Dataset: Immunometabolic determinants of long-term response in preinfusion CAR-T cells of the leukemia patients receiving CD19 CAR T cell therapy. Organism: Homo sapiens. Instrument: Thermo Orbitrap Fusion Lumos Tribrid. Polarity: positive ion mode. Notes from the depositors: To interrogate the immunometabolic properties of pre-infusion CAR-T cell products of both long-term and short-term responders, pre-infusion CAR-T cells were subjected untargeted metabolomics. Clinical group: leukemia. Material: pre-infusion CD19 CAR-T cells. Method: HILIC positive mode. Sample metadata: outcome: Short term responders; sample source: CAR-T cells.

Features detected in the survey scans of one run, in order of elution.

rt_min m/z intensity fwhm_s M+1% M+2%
9.59 262.9070 3.1e5 7 - -
9.59 275.9346 2.9e5 11 - -
9.59 405.0096 2.1e5 3 - -
9.59 348.0704 1.6e5 11 - -
9.59 203.2199 1.3e5 41 - -
9.59 382.1039 1.3e5 7 - -
9.59 121.0841 1.2e5 125 - -
9.59 350.8578 1.1e5 9 - -
9.59 96.0443 5.3e5 5 - -
9.59 80.1309 2.2e5 171 - -
9.59 332.8851 1.6e5 7 - -
9.59 354.8670 1.2e5 7 - -
9.59 430.8619 1.0e5 7 - -
9.59 394.0872 1.0e5 7 - -
9.59 236.9983 9.7e4 7 - -
9.61 127.0865 3.8e5 3 - -
9.62 228.0198 4.5e5 13 - -
9.63 111.0552 3.2e5 12 - -
9.63 218.9843 3.1e5 17 - -
9.63 141.9833 2.5e5 96 - -
9.63 119.0896 1.2e5 50 - -
9.64 87.0916 7.4e5 5 - -
9.65 154.0444 1.6e5 55 - -
9.66 74.0964 8.9e5 3 5 -
9.66 436.8663 1.2e5 29 - -
9.67 357.9341 4.2e5 24 - -
9.67 334.9181 1.3e5 22 - -
9.67 178.2841 9.1e4 7 - -
9.68 74.0964 8.6e5 6 - -
9.68 87.0917 6.5e5 4 - -
9.68 379.9160 2.1e5 31 - -
9.68 316.9075 1.8e5 24 - -
9.70 165.0584 9.2e4 7 - -
9.71 414.8846 2.8e5 24 - -
9.73 300.9842 2.5e5 23 - -
9.73 260.9581 1.4e5 22 - -
9.73 359.9584 1.3e5 14 33 -
9.73 338.8895 1.1e5 25 - -
9.74 144.0325 4.8e5 19 - -
9.74 277.9677 3.0e5 22 - -
